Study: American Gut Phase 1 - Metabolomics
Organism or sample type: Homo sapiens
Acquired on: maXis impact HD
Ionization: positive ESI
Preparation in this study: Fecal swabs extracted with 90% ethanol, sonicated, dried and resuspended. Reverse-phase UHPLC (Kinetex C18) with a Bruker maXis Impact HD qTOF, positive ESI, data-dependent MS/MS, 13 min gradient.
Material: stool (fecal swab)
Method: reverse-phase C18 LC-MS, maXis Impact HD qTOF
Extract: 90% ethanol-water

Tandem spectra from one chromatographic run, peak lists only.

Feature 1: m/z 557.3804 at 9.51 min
557.3821 100.0
555.5559 50.0
555.4208 36.5
554.5220 66.7
554.4532 39.6
538.5232 56.2
537.1519 52.1
300.2893 51.0
264.2654 52.1
124.0840 44.8

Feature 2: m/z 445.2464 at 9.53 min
445.2432 100.0
443.3316 52.4
443.2487 10.7
399.2373 17.9
353.2208 10.2
283.2799 6.4
271.0403 12.6
229.0052 6.1
212.1414 7.2
107.9549 6.1

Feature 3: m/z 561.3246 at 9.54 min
561.3234 82.5
559.3790 100.0
515.3271 8.9
310.3089 36.2
309.2073 7.7
308.8388 8.9
282.2792 45.1
279.2257 7.5
264.2804 8.9
83.0842 14.2

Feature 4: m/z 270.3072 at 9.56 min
195.1143 84.0
85.1007 100.0

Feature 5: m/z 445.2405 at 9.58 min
445.2429 100.0
443.3298 47.4
443.2929 16.8
442.4623 6.3
442.2585 6.5
399.2428 9.1
372.2261 6.3
341.1992 8.2
257.1689 6.9
96.0823 5.9

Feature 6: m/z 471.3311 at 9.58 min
471.3309 100.0
465.5590 4.7
453.7793 4.7
452.2932 5.0
430.9915 5.0
302.1997 6.5
218.1349 6.5
198.0251 5.4
107.0865 5.9
98.9806 5.6

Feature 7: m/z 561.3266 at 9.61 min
561.3244 73.6
559.5176 13.6
559.3831 100.0
559.2571 7.2
480.1140 6.0
457.2749 9.7
282.2777 12.5
263.2098 6.7
227.1338 6.3
124.0850 9.5

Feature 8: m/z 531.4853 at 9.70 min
531.4902 100.0
529.5426 27.4
528.4778 12.0
514.5771 11.6
255.2061 9.2
254.2638 9.9
245.8141 8.6
245.1348 8.2
137.0588 8.6
134.0940 8.9

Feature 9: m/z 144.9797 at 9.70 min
131.9599 12.7
121.9651 100.0
121.9037 4.2

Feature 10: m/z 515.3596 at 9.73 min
515.3556 100.0
513.5401 8.5
512.4862 9.4
313.8313 6.9
283.2465 5.7
275.1930 7.1
257.1317 5.7
154.0862 6.9
133.0858 8.1
98.9843 6.9

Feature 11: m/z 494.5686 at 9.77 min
494.5640 100.0
477.3608 4.4
336.8139 6.4
315.1955 4.8
270.3105 4.2
263.1505 4.8
155.1441 4.5
119.0873 4.4
99.0855 4.8
98.9844 9.1

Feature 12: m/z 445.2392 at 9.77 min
445.2423 100.0
443.3246 32.8
400.2439 3.8
399.2348 8.3
389.2501 5.8
356.3466 5.1
253.0640 4.5
158.8703 7.3
140.0528 4.7

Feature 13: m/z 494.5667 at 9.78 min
494.5688 100.0
492.5616 4.8
451.3948 4.6
437.1946 7.0
433.3553 5.8
285.8107 5.1
201.1309 5.5
184.0747 4.9
177.1161 4.6
158.9298 5.5

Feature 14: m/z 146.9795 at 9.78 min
146.9788 14.9
133.9593 31.6
124.9590 6.2
123.9633 100.0

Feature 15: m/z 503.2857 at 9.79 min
503.2822 100.0
501.4892 6.7
501.3763 20.2
501.3097 6.5
458.2846 10.0
457.2602 12.4
443.3302 6.1
408.0155 5.9
348.3362 6.3
312.3147 5.7

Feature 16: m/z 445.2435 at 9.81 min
445.2418 100.0
443.3303 38.0
443.2982 15.2
401.2375 8.3
400.2353 4.4
399.2307 13.4
353.2937 5.6
227.1982 4.2
187.0334 5.6
84.0451 4.6

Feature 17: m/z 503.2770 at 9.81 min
501.3380 48.2
484.4683 14.1
457.2726 100.0
385.2649 18.5
322.3452 19.3
272.9760 14.8
268.2985 16.3
232.2410 19.3
136.9568 17.0

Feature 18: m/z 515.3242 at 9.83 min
513.7145 51.0
513.5120 52.8
512.5099 75.5
473.2724 47.2
464.7557 75.5
411.2739 43.4
342.3252 45.3
327.2042 45.3
284.2629 100.0
177.1150 58.5

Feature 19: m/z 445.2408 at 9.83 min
445.2402 100.0
443.3308 36.4
443.2959 6.3
439.8697 5.2
436.4408 4.1
399.2344 22.3
339.8306 3.7
309.1216 5.0
243.1177 4.4
231.2109 3.8

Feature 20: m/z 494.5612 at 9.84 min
494.5646 100.0
435.3641 6.4
395.2187 5.6
267.1730 5.1
242.2811 4.6
184.0725 4.9
98.9885 5.1
91.0532 5.3
90.9756 5.6
89.0590 6.4

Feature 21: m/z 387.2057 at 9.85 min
387.2004 100.0
385.2933 15.6
385.2535 52.4
385.2108 14.4
371.2182 6.1
283.1478 6.6
237.1494 6.6
216.9258 5.5
195.0615 5.5
119.0852 6.6

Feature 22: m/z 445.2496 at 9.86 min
443.3333 100.0
443.2982 74.8
425.8968 16.0
399.2358 22.7
341.2104 17.5
277.2300 17.5
277.0313 15.5
218.1394 16.5
187.0333 19.1
167.0383 22.2

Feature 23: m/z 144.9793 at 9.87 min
144.9810 29.1
135.9682 4.4
131.9600 12.6
121.9661 100.0
104.0456 3.1

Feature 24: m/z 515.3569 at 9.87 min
515.3531 100.0
513.5064 7.8
512.5086 10.5
456.1383 5.4
339.1028 5.4
291.2112 5.6
101.0945 5.0
98.9814 9.3
92.0608 4.8
84.0462 6.6

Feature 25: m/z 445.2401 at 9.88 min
445.2386 100.0
443.3307 37.8
443.3028 29.5
437.9774 4.5
408.3371 6.2
400.2484 6.8
330.1498 5.8
295.1463 4.3
107.9679 4.3
89.0585 5.2

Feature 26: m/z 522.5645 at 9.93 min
522.5586 100.0
520.5228 8.8
520.4940 10.2
519.2630 8.0
481.2029 7.0
295.1989 7.8
282.2772 10.0
265.2679 9.0
264.2713 13.1
252.2708 7.2

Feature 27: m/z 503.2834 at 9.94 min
503.2834 100.0
501.3756 12.4
501.3003 11.1
501.2118 6.1
458.2826 9.6
457.2686 6.5
441.2934 10.3
399.2411 17.4
332.2339 6.3
172.0013 6.1

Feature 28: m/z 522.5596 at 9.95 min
522.5604 100.0
479.3194 11.6
399.3432 7.9
270.2793 15.3
267.1793 6.6
264.2740 6.8
256.2611 7.9
197.2369 11.8
99.0433 6.6
83.0888 9.4

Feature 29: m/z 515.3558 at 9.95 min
515.3571 100.0
513.5042 9.0
512.4143 6.9
469.3323 8.8
396.9265 6.6
245.0534 9.8
240.2643 8.5
190.8979 7.4
146.0755 9.6
85.1026 8.0

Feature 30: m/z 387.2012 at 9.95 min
387.1974 100.0
385.2869 22.5
385.2533 55.2
371.2245 5.2
341.1940 12.1
283.1476 4.9
138.9874 8.1
133.0826 7.8
87.0412 6.9

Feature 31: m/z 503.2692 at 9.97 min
501.5093 27.4
501.3761 100.0
500.3099 23.9
457.2827 34.5
339.2151 29.2
283.0153 24.8
184.0631 22.1
111.1175 25.7
99.0796 30.1
89.0577 23.9

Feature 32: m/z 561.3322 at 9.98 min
561.3246 100.0
559.5292 9.7
559.3831 46.2
515.3184 13.1
496.3092 4.2
457.2748 5.8
415.2204 3.9
371.2398 3.8
311.3155 6.0
282.2812 8.3

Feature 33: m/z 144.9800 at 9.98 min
144.9827 24.0
131.9620 13.2
121.9662 100.0
116.9674 3.0
102.1197 3.3

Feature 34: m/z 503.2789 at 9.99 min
503.2812 100.0
501.3778 16.3
500.4986 10.4
458.2963 7.3
457.2831 20.8
368.2092 8.3
335.2212 8.3
271.2406 5.9
242.1148 8.1
189.9513 10.0

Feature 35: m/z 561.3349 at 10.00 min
559.5214 12.0
559.3801 100.0
558.5215 6.3
515.3209 7.1
467.2087 9.5
394.2303 5.7
310.3076 23.7
309.2770 5.3
282.2792 8.6
264.2676 12.2

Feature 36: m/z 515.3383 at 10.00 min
513.4028 100.0
513.2712 82.5
512.4995 90.0
381.8062 80.0
361.3508 82.5
335.3292 70.0
283.2652 60.0
256.2610 60.0
190.9055 70.0
133.1014 67.5

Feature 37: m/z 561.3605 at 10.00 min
559.5201 27.8
559.3801 100.0
559.2960 7.1
546.5272 8.7
515.3215 11.6
310.3141 6.1
282.2786 19.5
264.2715 25.9
248.8676 5.9
170.1013 6.4

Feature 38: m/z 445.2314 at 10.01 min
443.3328 100.0
442.3997 17.9
401.1677 16.2
400.2375 16.8
399.2389 65.3
371.1436 20.8
299.1467 19.7
255.1204 22.6
150.9768 14.5
87.0473 18.5

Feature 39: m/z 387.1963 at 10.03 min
387.1982 100.0
385.2952 17.5
385.2579 23.7
341.1894 17.2
285.1575 6.4
162.1345 7.6
160.9800 6.2

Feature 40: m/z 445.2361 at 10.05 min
445.2405 100.0
443.3311 23.5
443.2955 14.8
399.2285 9.0
361.0172 3.5
341.1891 3.5
340.9795 3.6
311.3029 3.5
151.0302 3.9
140.0404 3.7

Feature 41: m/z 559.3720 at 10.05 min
559.3803 100.0
557.4176 6.6
557.3789 18.0
556.5591 8.7
516.3185 11.9
457.2716 11.9
299.1447 7.6
126.0761 7.4
125.0814 7.0
87.0420 22.3

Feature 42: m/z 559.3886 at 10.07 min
557.3594 80.6
515.3328 94.5
361.4098 77.8
291.2783 75.0
226.9486 77.8
226.1192 88.9
200.0895 86.1
197.1171 91.6
117.0897 100.0
107.9650 80.6

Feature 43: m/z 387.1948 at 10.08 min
387.1965 100.0
385.2549 24.1
331.1125 3.2
329.1558 3.6
213.2012 3.8
99.0754 4.4

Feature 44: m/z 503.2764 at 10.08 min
503.2824 100.0
501.3539 9.7
500.3825 3.8
458.2802 5.4
399.2361 3.2
370.8484 4.6
370.2654 3.8
136.1262 11.2
101.0963 3.8
90.9788 4.4

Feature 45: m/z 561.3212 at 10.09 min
561.3230 100.0
559.5557 7.9
559.5106 16.2
559.3798 69.4
523.0048 4.3
515.3322 9.5
457.2707 5.2
310.3041 4.6
282.3108 4.0
282.2782 6.2

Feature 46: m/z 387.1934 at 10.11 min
387.1982 100.0
385.2881 13.7
385.2533 18.3
342.1772 6.8
341.1896 18.7
288.1892 6.6
283.1451 6.0
200.9719 5.0
175.1006 6.4
125.0176 6.8

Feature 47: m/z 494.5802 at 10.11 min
479.2820 57.7
450.9652 36.6
435.3714 42.3
435.2606 46.5
267.1778 43.6
262.8177 38.0
233.1964 52.1
164.1501 46.5
116.9878 39.4
98.9831 100.0

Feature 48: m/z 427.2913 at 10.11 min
425.2959 53.4
411.3227 60.0
410.9648 100.0
381.3047 66.7
299.8549 80.0
289.0607 70.0
90.9750 73.4

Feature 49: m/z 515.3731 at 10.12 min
513.4451 63.4
513.2704 61.0
512.5251 100.0
495.2102 73.2
469.3106 51.2
432.9810 61.0
302.2870 51.2
174.0563 63.4
115.0590 58.6
83.9874 100.0

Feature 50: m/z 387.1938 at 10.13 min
385.2903 50.5
385.2541 100.0
385.1821 16.1
371.2487 20.2
342.1879 18.2
341.3111 17.2
341.1929 60.6
327.3101 18.2
299.1520 18.2
256.1082 22.2

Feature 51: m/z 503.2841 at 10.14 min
503.2835 100.0
501.3342 12.1
457.2784 6.6
437.1902 5.7
405.4278 5.7
399.2347 5.9
341.2104 6.9
224.0711 5.3
176.1309 6.8
133.0984 5.1

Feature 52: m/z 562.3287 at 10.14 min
562.3281 48.1
560.3830 26.6
559.4980 14.6
559.3798 100.0
475.3459 10.7
457.2767 12.0
361.0100 12.0
310.3068 31.8
309.3232 18.2
282.2777 19.2

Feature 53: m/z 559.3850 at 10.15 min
559.3815 100.0
557.3780 17.2
557.3156 15.9
516.3323 12.1
515.3154 47.6
457.2758 12.1
395.0940 11.4
350.3048 11.7
261.1149 12.1
88.0509 14.5

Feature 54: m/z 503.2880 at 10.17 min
503.2841 100.0
501.3763 8.4
501.3434 12.4
500.5204 4.3
458.0021 4.3
457.2869 13.7
333.1264 6.9
287.2386 3.9
243.1311 6.2
197.0811 5.1

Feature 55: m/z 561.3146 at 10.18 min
559.5197 11.8
559.3809 100.0
516.3368 6.9
515.3241 12.1
495.4412 5.8
492.3268 6.3
473.2742 5.3
470.3221 4.9
457.2714 12.6
125.1339 6.3

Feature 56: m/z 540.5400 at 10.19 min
540.5380 100.0
538.5369 22.9
537.5303 23.4
537.2609 12.9
523.5319 12.9
522.5220 40.3
299.3026 13.4
284.2946 21.1
266.2823 37.5
256.2615 14.1

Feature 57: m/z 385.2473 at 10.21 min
383.4155 38.3
383.2738 100.0
341.1944 70.6
336.3228 33.8
299.1375 36.8
243.2453 54.4
164.0329 41.2
161.0926 32.4
135.1203 32.4
94.0345 41.2

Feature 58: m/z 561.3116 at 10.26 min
559.5228 42.1
559.4720 6.1
559.3783 100.0
515.3198 27.6
514.6512 6.3
427.3302 7.0
399.2233 7.2
355.2664 6.1
324.3806 6.3
310.3141 6.1

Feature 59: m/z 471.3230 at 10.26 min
469.3164 63.7
468.4099 34.5
464.2853 29.3
357.0839 100.0
311.3018 39.6
304.1199 55.1
115.0727 44.8
87.0419 51.7

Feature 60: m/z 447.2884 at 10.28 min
447.2932 40.2
445.3383 10.1
445.2394 100.0
444.3001 7.1
401.2640 9.5
400.2377 17.6
341.1978 9.5
231.8914 11.2
141.0952 9.5
133.0665 14.9
